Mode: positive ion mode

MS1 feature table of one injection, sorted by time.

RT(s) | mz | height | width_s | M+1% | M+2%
567 | 171.999 | 1.2e1 | 4 | - | -
567 | 113.015 | 1.1e1 | 4 | - | -
567 | 153.006 | 5.1e0 | 4 | - | -
567 | 110.020 | 3.1e1 | 14 | - | -
567 | 241.888 | 2.3e1 | 4 | - | -
567 | 110.950 | 2.0e0 | 4 | - | -
568 | 102.092 | 5.1e0 | 4 | - | -
568 | 100.953 | 3.0e0 | 9 | - | -
568 | 187.961 | 6.1e0 | 5 | - | -
569 | 101.968 | 4.1e0 | 2 | - | -
569 | 408.791 | 3.0e0 | 4 | - | -
570 | 143.966 | 2.0e1 | 5 | - | -
570 | 145.934 | 1.6e1 | 4 | - | -
570 | 159.966 | 1.2e1 | 5 | - | -
570 | 243.891 | 8.7e0 | 3 | - | -
570 | 245.889 | 4.1e0 | 4 | - | -
570 | 112.963 | 1.7e1 | 6 | - | -
570 | 113.020 | 1.3e1 | 6 | - | -
570 | 102.132 | 5.1e0 | 4 | - | -
570 | 124.960 | 5.1e0 | 6 | - | -
571 | 223.997 | 7.1e0 | 2 | - | -
572 | 182.982 | 2.0e1 | 7 | - | -
572 | 116.978 | 4.1e0 | 3 | - | -
572 | 165.988 | 8.1e0 | 4 | - | -
573 | 154.996 | 1.9e1 | 5 | - | -
573 | 112.518 | 1.1e1 | 5 | - | -
574 | 110.523 | 6.4e0 | 8 | - | -
574 | 147.969 | 5.1e0 | 4 | - | -
574 | 329.016 | 4.1e0 | 4 | - | -
575 | 100.511 | 2.4e1 | 11 | - | -
575 | 117.964 | 5.6e0 | 7 | - | -
575 | 178.989 | 4.1e0 | 4 | - | -
576 | 182.975 | 1.8e1 | 4 | - | -
576 | 130.014 | 6.1e0 | 4 | - | -
576 | 111.982 | 2.5e1 | 8 | - | -
576 | 111.523 | 2.0e1 | 9 | - | -
576 | 102.095 | 4.1e0 | 2 | - | -
577 | 241.888 | 2.1e1 | 13 | - | -
577 | 101.070 | 9.1e0 | 4 | - | -
577 | 102.016 | 6.7e0 | 4 | - | -
577 | 410.771 | 2.0e0 | 5 | - | -
579 | 154.994 | 2.1e1 | 4 | - | -
579 | 113.015 | 1.4e1 | 7 | - | -
579 | 101.509 | 3.0e0 | 3 | - | -
579 | 142.998 | 7.1e0 | 3 | - | -
579 | 101.066 | 5.1e0 | 4 | - | -
579 | 260.896 | 3.0e0 | 2 | - | -
580 | 112.523 | 9.1e0 | 6 | - | -
580 | 199.994 | 6.1e0 | 5 | - | -
580 | 223.993 | 5.1e0 | 4 | - | -
581 | 100.508 | 1.8e1 | 5 | - | -
581 | 182.990 | 2.0e1 | 4 | - | -
581 | 102.511 | 4.1e0 | 5 | - | -
582 | 139.990 | 2.3e1 | 5 | - | -
582 | 115.966 | 1.7e1 | 5 | - | -
582 | 156.964 | 7.1e0 | 4 | - | -
583 | 172.001 | 1.1e1 | 4 | - | -
583 | 391.302 | 3.0e0 | 3 | - | -
584 | 153.991 | 9.1e0 | 3 | - | -
584 | 145.935 | 1.1e1 | 3 | - | -
586 | 112.961 | 1.2e1 | 8 | - | -
587 | 102.010 | 4.1e0 | 4 | - | -
587 | 108.023 | 2.0e0 | 5 | - | -
588 | 156.968 | 1.0e1 | 4 | - | -
588 | 100.511 | 2.5e1 | 12 | - | -
588 | 114.976 | 1.0e1 | 5 | - | -
588 | 195.922 | 2.0e0 | 7 | - | -
589 | 113.019 | 1.1e1 | 5 | - | -
589 | 114.971 | 1.0e1 | 5 | - | -
589 | 101.015 | 4.1e0 | 5 | - | -
589 | 154.993 | 2.7e1 | 5 | - | -
589 | 130.012 | 8.1e0 | 5 | - | -
589 | 185.986 | 7.1e0 | 7 | - | -
590 | 163.991 | 5.1e0 | 3 | - | -
590 | 183.082 | 1.0e1 | 5 | - | -
591 | 101.514 | 7.1e0 | 4 | - | -
591 | 111.983 | 1.8e1 | 15 | - | -
592 | 110.020 | 3.3e1 | 26 | - | -
592 | 158.005 | 1.7e1 | 11 | - | -
592 | 201.966 | 3.0e0 | 4 | - | -
592 | 171.160 | 2.0e0 | 4 | - | -
593 | 263.881 | 3.0e0 | 4 | - | -
593 | 195.922 | 2.0e0 | 7 | - | -
594 | 185.994 | 7.1e0 | 3 | - | -
594 | 108.026 | 2.0e0 | 4 | - | -
594 | 148.971 | 2.0e0 | 7 | - | -
595 | 182.992 | 1.1e1 | 5 | - | -
595 | 109.026 | 4.1e0 | 7 | - | -
595 | 161.974 | 2.0e0 | 4 | - | -
595 | 153.993 | 6.1e0 | 4 | - | -
597 | 143.963 | 2.4e1 | 5 | - | -
597 | 110.522 | 9.1e0 | 5 | - | -
598 | 185.987 | 3.0e0 | 4 | - | -
598 | 130.009 | 1.0e1 | 4 | - | -
599 | 145.931 | 1.5e1 | 3 | - | -
599 | 142.971 | 6.1e0 | 5 | - | -
600 | 171.997 | 1.4e1 | 4 | - | -
600 | 100.964 | 4.1e0 | 5 | - | -
600 | 149.958 | 4.1e0 | 3 | - | -
601 | 236.931 | 5.1e0 | 4 | - | -
